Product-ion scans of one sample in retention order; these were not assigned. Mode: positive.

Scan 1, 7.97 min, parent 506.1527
281.0791, 100; 251.0712, 34; 282.0829, 14; 259.0957, 11; 265.0857, 9; 401.1178, 8; 299.0863, 8; 269.0750, 7; 260.1035, 4; 318.0959, 3; 280.1347, 3; 270.0873, 3; 279.1287, 3; 322.1171, 3

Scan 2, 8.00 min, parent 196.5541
170.0426, 100; 152.0306, 72; 161.0358, 54; 193.0556, 38; 143.0240, 36; 179.0448, 30; 185.0504, 24; 147.0208, 18; 173.0416, 15; 134.0173, 14; 159.0172, 14; 184.0546, 11; 182.0500, 11; 129.9083, 11

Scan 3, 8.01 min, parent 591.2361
349.1415, 100; 350.1399, 37; 476.1318, 11; 281.0797, 10; 330.1535, 10; 346.2404, 9; 229.0230, 9; 291.0667, 9; 475.5609, 9; 125.0533, 8; 333.1056, 8; 227.1381, 8; 264.9647, 8; 345.2431, 8

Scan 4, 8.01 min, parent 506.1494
281.0787, 100; 251.0666, 62; 299.0889, 19; 269.0801, 13; 401.1117, 13; 259.0985, 8; 281.0456, 7; 252.0728, 7; 393.1146, 5; 337.0677, 5; 148.0514, 4; 229.0489, 4; 260.0993, 4; 265.0856, 4

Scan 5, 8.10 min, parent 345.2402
125.0590, 100; 243.1714, 90; 81.0312, 70; 95.0869, 32; 338.8746, 32; 335.0710, 31; 343.2016, 29; 163.1505, 28; 84.9577, 24; 229.0826, 24; 333.0731, 24; 183.1171, 23; 139.0092, 22; 187.0396, 22

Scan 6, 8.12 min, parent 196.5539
170.0397, 100; 161.0352, 84; 152.0303, 60; 193.0543, 37; 179.0455, 37; 134.0191, 33; 173.0472, 20; 185.0542, 15; 156.0901, 14; 175.0460, 13; 89.9609, 13; 143.0215, 12; 182.0527, 11; 191.0473, 11

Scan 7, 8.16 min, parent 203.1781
203.1785, 100; 177.0465, 39; 105.0685, 21; 129.0316, 20; 172.0231, 20; 178.0534, 19; 155.0239, 18; 143.0895, 17; 148.9871, 16; 165.0694, 15; 159.0414, 14; 164.0350, 14; 160.0449, 12; 197.0147, 12

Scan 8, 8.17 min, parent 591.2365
349.1394, 100; 350.1447, 50; 337.1032, 40; 476.1386, 37; 275.0678, 26; 267.1051, 24; 133.1028, 22; 362.0963, 22; 265.0813, 22; 243.1833, 21; 345.2451, 21; 419.9715, 20; 244.1715, 18; 411.1633, 16

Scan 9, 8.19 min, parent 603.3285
349.1421, 100; 345.2416, 47; 243.1729, 29; 281.0809, 16; 350.1437, 14; 346.2431, 13; 343.2218, 5; 379.0679, 5; 457.1402, 4; 266.0900, 4; 203.1783, 4; 349.0784, 4; 343.0538, 4; 348.2515, 4

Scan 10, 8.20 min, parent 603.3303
349.1407, 100; 345.2421, 54; 125.0571, 15; 281.0768, 14; 81.0308, 14; 346.2442, 14; 243.1730, 13; 350.1463, 8; 244.1734, 6; 491.1444, 5; 163.1517, 4; 395.1127, 4; 476.1335, 4; 361.0535, 4

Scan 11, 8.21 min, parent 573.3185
349.1406, 100; 345.2419, 39; 243.1716, 32; 346.2429, 19; 125.0565, 13; 81.0305, 10; 350.1448, 10; 244.1776, 10; 379.0695, 9; 380.0797, 7; 163.1490, 7; 251.0645, 6; 344.1036, 6; 327.1849, 6

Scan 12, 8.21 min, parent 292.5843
251.0683, 100; 269.0745, 19; 281.0739, 14; 252.0756, 10; 224.0856, 7; 272.0846, 7; 288.0876, 6; 264.0708, 6; 165.0678, 6; 231.0476, 5; 272.0318, 5; 250.9951, 5; 225.0904, 5; 243.0673, 5

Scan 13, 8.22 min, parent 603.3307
349.1419, 100; 345.2401, 56; 243.1715, 23; 81.0315, 15; 346.2456, 15; 281.0794, 14; 350.1428, 12; 125.0578, 7; 491.1454, 5; 299.0872, 4; 579.1077, 4; 261.1851, 4; 386.1086, 4; 347.2448, 3

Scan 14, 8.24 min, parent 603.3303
349.1418, 100; 345.2401, 47; 243.1725, 18; 350.1487, 15; 125.0578, 13; 281.0768, 13; 346.2484, 10; 81.0307, 8; 183.0983, 5; 343.2197, 4; 244.1780, 3; 371.1117, 3; 491.1438, 3; 351.1340, 2

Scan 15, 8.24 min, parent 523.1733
265.0850, 100; 281.0785, 37; 267.1068, 18; 266.0875, 13; 121.0666, 8; 313.2086, 8; 420.1350, 7; 266.9922, 6; 306.0573, 6; 358.1518, 6; 281.0013, 6; 208.0993, 6; 298.0680, 6; 351.9136, 6

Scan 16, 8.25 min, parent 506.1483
281.0783, 100; 251.0695, 47; 299.0923, 18; 269.0805, 17; 282.0817, 14; 265.0858, 13; 401.1063, 12; 259.1026, 11; 386.1058, 6; 252.0694, 5; 393.1443, 5; 227.0634, 5; 475.1848, 5; 229.0772, 5

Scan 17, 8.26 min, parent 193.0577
161.0376, 100; 135.0445, 51; 170.0419, 49; 152.0315, 31; 134.0187, 22; 193.0543, 22; 143.0267, 17; 128.0168, 17; 150.0152, 16; 113.0356, 15; 97.9938, 15; 97.0645, 13; 121.0295, 13; 83.0229, 12

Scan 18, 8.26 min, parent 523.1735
265.0844, 100; 281.0779, 22; 266.0904, 13; 299.0853, 12; 264.1019, 9; 267.0330, 9; 371.0990, 8; 267.0882, 8; 285.0432, 8; 411.1386, 8; 229.0783, 7; 304.0565, 7; 260.1031, 6; 199.0957, 6

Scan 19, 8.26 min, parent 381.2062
313.1418, 100; 275.0739, 25; 314.1473, 25; 271.1001, 18; 229.0821, 17; 257.0784, 15; 203.0765, 13; 215.0308, 13; 84.9580, 11; 187.0377, 10; 216.0837, 9; 255.1205, 9; 266.0700, 8; 289.0905, 8

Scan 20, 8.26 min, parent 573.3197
349.1406, 100; 345.2388, 67; 243.1732, 35; 81.0322, 20; 346.2440, 19; 125.0579, 17; 251.0677, 17; 143.0649, 13; 183.0996, 13; 349.0627, 13; 229.0837, 12; 387.1250, 10; 331.0566, 10; 350.1496, 10

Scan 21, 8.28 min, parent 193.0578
161.0340, 100; 152.0303, 99; 134.0163, 84; 135.0428, 62; 170.0406, 53; 176.0568, 45; 187.0063, 35; 119.0448, 32; 132.0488, 31; 155.0949, 26; 143.0210, 22; 167.0232, 22; 191.0582, 22; 154.9436, 21

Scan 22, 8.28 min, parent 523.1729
265.0852, 100; 281.0806, 32; 267.0987, 29; 266.0888, 13; 267.0391, 9; 148.0326, 8; 169.1195, 7; 220.1409, 7; 81.0307, 7; 229.0429, 7; 259.0903, 7; 153.0139, 7; 259.0405, 7; 323.0351, 7

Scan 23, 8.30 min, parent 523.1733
265.0849, 100; 281.0795, 30; 266.0879, 22; 267.1010, 15; 299.0891, 15; 229.0858, 11; 293.0603, 9; 297.0552, 9; 268.0480, 8; 411.1293, 8; 315.1094, 8; 405.1287, 8; 317.0167, 7; 203.1787, 6

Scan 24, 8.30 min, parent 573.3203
349.1400, 100; 345.2400, 61; 346.2452, 31; 243.1680, 26; 125.0563, 22; 350.1514, 20; 361.0621, 9; 327.1996, 8; 347.2461, 8; 81.0277, 8; 179.0565, 7; 81.0702, 7; 184.1024, 7; 346.1195, 7

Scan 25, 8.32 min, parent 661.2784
403.1888, 100; 349.1413, 79; 335.1207, 44; 330.1127, 35; 413.0995, 30; 420.1277, 25; 219.9343, 24; 433.0807, 24; 305.0255, 21; 343.0511, 21; 483.0624, 21; 530.2533, 20; 243.1752, 20; 111.1205, 19

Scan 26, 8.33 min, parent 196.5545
170.0400, 100; 161.0352, 60; 193.0562, 51; 152.0283, 43; 179.0446, 37; 191.0551, 15; 173.0446, 15; 134.0190, 14; 143.0233, 13; 171.0435, 13; 143.1095, 10; 116.0285, 10; 180.0490, 9; 183.0666, 8

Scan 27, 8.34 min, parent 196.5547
170.0404, 100; 161.0364, 97; 193.0542, 75; 152.0313, 69; 182.0519, 65; 134.0213, 50; 143.0258, 49; 194.0527, 34; 179.0468, 24; 89.9627, 20; 162.0286, 20; 184.1324, 16; 145.0200, 15; 168.0588, 15

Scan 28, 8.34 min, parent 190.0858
190.0864, 100; 131.0501, 26; 176.0415, 17; 125.0684, 16; 144.0163, 15; 148.0837, 13; 185.0963, 13; 97.9900, 12; 147.0696, 12; 88.9691, 12; 149.0121, 12; 109.0272, 10; 121.9471, 10; 185.0485, 10

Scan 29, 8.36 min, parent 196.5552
170.0411, 100; 161.0346, 85; 143.0279, 33; 193.0618, 29; 152.0315, 23; 163.0302, 13; 134.0237, 13; 143.9729, 12; 179.0481, 11; 164.0391, 9; 191.0264, 9; 177.0439, 7; 143.9253, 7; 182.0439, 7

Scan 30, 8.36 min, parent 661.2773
403.1903, 100; 335.1255, 34; 337.1096, 34; 404.1960, 31; 281.0819, 28; 641.2024, 20; 176.9892, 17; 337.1404, 17; 174.1216, 16; 394.1305, 15; 347.0725, 15; 254.0038, 15; 422.2669, 15; 474.0647, 15

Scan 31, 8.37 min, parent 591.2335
349.1414, 100; 345.2404, 26; 371.1028, 19; 350.1481, 17; 267.1152, 16; 331.2177, 15; 476.1380, 15; 125.0587, 12; 351.1489, 10; 337.1029, 8; 263.1272, 8; 243.1681, 8; 310.1193, 7; 336.0758, 7

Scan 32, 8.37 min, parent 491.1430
265.0824, 100; 386.1109, 76; 251.0660, 47; 395.1116, 38; 259.0938, 35; 267.1085, 28; 85.0278, 26; 281.0781, 23; 130.0804, 21; 391.9904, 20; 215.9945, 19; 248.0568, 19; 221.0724, 18; 372.0905, 17

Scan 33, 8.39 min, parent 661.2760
403.1941, 100; 335.1273, 62; 404.1823, 47; 336.1243, 32; 157.0135, 31; 259.0946, 31; 538.5245, 29; 80.9466, 26; 349.1419, 25; 334.1136, 24; 384.1271, 24; 304.1064, 22; 195.0323, 21; 162.0644, 20

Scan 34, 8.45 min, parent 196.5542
161.0364, 100; 170.0403, 66; 152.0296, 34; 179.0452, 30; 134.0179, 29; 193.0602, 23; 182.0506, 23; 155.0870, 22; 143.0248, 18; 135.0130, 14; 130.0774, 13; 156.9814, 11; 191.0591, 11; 161.0630, 11

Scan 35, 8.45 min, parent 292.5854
251.0687, 100; 269.0738, 23; 252.0726, 18; 90.9759, 15; 285.0535, 13; 158.9614, 8; 250.1137, 8; 156.1066, 8; 230.8775, 7; 253.9739, 7; 260.1044, 6; 231.0967, 5; 251.0303, 5; 198.0661, 5

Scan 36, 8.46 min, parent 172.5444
170.0416, 100; 139.9873, 58; 143.0235, 46; 132.0041, 45; 134.0220, 38; 141.0433, 34; 160.0250, 31; 161.0658, 31; 161.0318, 30; 150.0156, 26; 149.0092, 24; 151.0418, 22; 113.9452, 21; 116.9676, 12

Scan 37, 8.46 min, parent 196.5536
170.0387, 100; 161.0351, 72; 152.0298, 61; 193.0592, 52; 134.0192, 36; 182.0471, 35; 143.0248, 35; 179.0452, 27; 184.0505, 25; 173.0475, 18; 128.0587, 18; 191.0600, 16; 115.0275, 12; 155.0869, 12

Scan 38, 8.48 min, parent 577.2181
349.1409, 100; 350.1443, 23; 346.2449, 11; 243.1768, 8; 351.1467, 8; 323.1484, 7; 321.1498, 7; 345.2477, 5; 81.0292, 5; 184.1069, 4; 251.0626, 4; 319.0735, 3; 269.0774, 3; 276.8503, 2

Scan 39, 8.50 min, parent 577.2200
349.1419, 100; 350.1481, 29; 321.1443, 15; 346.2464, 10; 345.2421, 9; 243.1708, 8; 351.1472, 7; 126.0619, 6; 253.1399, 5; 249.1146, 4; 235.0984, 4; 251.0721, 4; 251.1233, 4; 281.0802, 4

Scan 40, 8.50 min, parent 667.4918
349.1438, 100; 345.2415, 52; 125.0540, 15; 429.1276, 11; 346.2486, 11; 179.1061, 11; 81.0301, 10; 243.0660, 10; 426.1388, 9; 339.2949, 9; 343.2252, 9; 194.9371, 9; 562.5294, 9; 321.1703, 8

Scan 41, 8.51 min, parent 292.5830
251.0693, 100; 269.0789, 26; 252.0709, 13; 253.0766, 9; 290.0885, 9; 275.2185, 8; 157.0179, 7; 207.0482, 7; 131.0018, 7; 139.0070, 7; 232.9917, 7; 168.0632, 7; 206.0561, 7; 121.1523, 6

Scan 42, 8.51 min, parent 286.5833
229.0869, 100; 275.0710, 41; 266.0724, 38; 243.1017, 36; 265.0504, 23; 136.1199, 18; 175.0378, 17; 160.0392, 16; 165.0669, 16; 285.0360, 12; 98.1031, 12; 109.0998, 12; 226.0621, 11; 230.0796, 11

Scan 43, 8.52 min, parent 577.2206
349.1415, 100; 350.1427, 34; 346.2453, 16; 349.0941, 7; 345.2410, 5; 333.0647, 4; 321.1489, 4; 81.0300, 4; 414.2787, 4; 251.0715, 4; 239.0792, 3; 229.0808, 3; 322.2454, 3; 160.9244, 3

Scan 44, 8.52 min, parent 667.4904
349.1418, 100; 243.1730, 64; 345.2465, 58; 346.2457, 40; 125.0558, 37; 159.0305, 29; 411.2050, 23; 322.8690, 23; 538.5199, 21; 340.2962, 20; 315.1099, 19; 362.1637, 18; 521.1573, 17; 179.1023, 16

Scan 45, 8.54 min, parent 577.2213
349.1399, 100; 350.1458, 18; 346.2449, 11; 345.2379, 6; 351.1464, 6; 195.0284, 3; 337.2278, 2; 560.8671, 2; 575.3726, 2; 255.0351, 2; 310.9869, 2; 439.9568, 2; 349.0684, 2; 319.2132, 2

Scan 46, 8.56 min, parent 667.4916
345.2400, 100; 349.1392, 63; 243.1729, 32; 350.1501, 25; 81.0324, 22; 346.2473, 15; 339.2455, 13; 358.9393, 12; 235.0991, 11; 121.1030, 10; 125.0609, 10; 399.0162, 9; 244.1755, 9; 502.7058, 9

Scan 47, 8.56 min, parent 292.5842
251.0692, 100; 269.0762, 13; 281.0788, 13; 123.0406, 12; 109.1007, 11; 125.0950, 10; 255.0719, 10; 257.0311, 10; 248.1705, 9; 229.0854, 9; 259.0946, 9; 121.1026, 8; 267.0598, 8; 282.0840, 8

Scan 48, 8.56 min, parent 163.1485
163.1478, 100; 107.0866, 78; 79.0531, 34; 129.1013, 22; 132.0306, 15; 81.0682, 14; 131.0246, 13; 101.9512, 11; 91.0582, 10; 135.1195, 9; 161.0338, 4

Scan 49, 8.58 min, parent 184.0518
170.0414, 100; 161.0353, 42; 179.0469, 37; 153.0698, 28; 163.9724, 22; 134.0217, 21; 113.0665, 19; 140.0103, 19; 152.0269, 18; 144.9913, 18; 141.9559, 17; 144.0000, 16; 131.0482, 16; 88.9308, 14

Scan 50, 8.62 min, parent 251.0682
251.0660, 100; 195.0657, 25; 133.9709, 18; 142.0777, 13; 181.0871, 12; 193.0369, 10; 218.0748, 9; 189.0441, 6

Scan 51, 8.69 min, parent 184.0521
152.0314, 100; 161.0328, 96; 182.0504, 78; 143.0906, 64; 170.0437, 54; 173.0991, 45; 142.0340, 43; 134.0253, 40; 141.9613, 37; 178.0476, 34; 116.9726, 33; 181.0107, 31; 147.0389, 28; 155.9753, 28

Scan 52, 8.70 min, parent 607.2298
349.1425, 100; 350.1454, 19; 346.2434, 12; 345.2377, 6; 281.0771, 6; 243.1735, 5; 347.2520, 3; 491.1507, 2; 81.0288, 2; 126.0592, 2; 386.1157, 2

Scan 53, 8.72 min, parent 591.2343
349.1407, 100; 346.2423, 47; 350.1410, 40; 345.2354, 31; 371.1071, 31; 265.0947, 25; 493.1663, 14; 265.0527, 13; 448.0784, 13; 333.0233, 13; 151.0359, 12; 393.0746, 12; 389.0653, 11; 483.2774, 11

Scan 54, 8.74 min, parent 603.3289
349.1420, 100; 345.2403, 44; 350.1477, 19; 81.0305, 13; 281.0808, 7; 346.2432, 7; 125.0583, 6; 367.1529, 6; 243.1719, 5; 259.0995, 5; 347.2416, 4; 326.8588, 4; 229.0876, 4; 143.0656, 3

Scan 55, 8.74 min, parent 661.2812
403.1854, 100; 404.1936, 29; 335.1278, 23; 336.1311, 16; 437.1843, 15; 435.1360, 12; 334.1162, 12; 405.1922, 11; 231.0569, 11; 630.0789, 10; 155.1524, 10; 290.9714, 10; 393.0061, 9; 319.0464, 9

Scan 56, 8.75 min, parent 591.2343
349.1448, 100; 350.1450, 40; 265.0782, 24; 371.1048, 21; 335.1315, 18; 267.0992, 16; 379.0638, 15; 266.0900, 14; 271.1122, 13; 324.1804, 13; 487.1333, 12; 109.0990, 11; 479.2640, 11; 260.1003, 10

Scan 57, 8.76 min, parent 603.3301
349.1400, 100; 345.2411, 56; 243.1727, 16; 350.1474, 12; 281.0791, 11; 81.0305, 10; 125.0542, 7; 346.2438, 7; 386.1128, 5; 349.0990, 4; 343.2307, 3; 580.1049, 2; 382.9702, 2; 281.1365, 2

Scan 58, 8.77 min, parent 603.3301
349.1411, 100; 345.2411, 55; 81.0304, 19; 243.1712, 16; 346.2422, 16; 350.1447, 16; 125.0584, 11; 281.0766, 8; 259.1002, 5; 183.0981, 4; 386.1145, 4; 343.2256, 4; 299.0879, 3; 491.1430, 3

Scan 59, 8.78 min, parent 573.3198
349.1426, 100; 345.2415, 64; 243.1714, 37; 125.0581, 27; 361.0566, 15; 346.2440, 13; 350.1432, 13; 379.0687, 13; 251.1283, 10; 82.9459, 8; 551.1206, 8; 331.0435, 8; 224.0115, 7; 123.1156, 7

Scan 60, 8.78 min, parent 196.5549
170.0410, 100; 161.0361, 64; 193.0576, 48; 143.0238, 39; 179.0495, 38; 194.0594, 28; 162.0369, 27; 134.0209, 26; 163.0328, 20; 155.0874, 19; 135.0480, 19; 152.0343, 18; 154.0764, 17; 164.0421, 14

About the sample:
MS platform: maXis 4G
Method: maXis 4G LC-MS
Run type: blank
Study: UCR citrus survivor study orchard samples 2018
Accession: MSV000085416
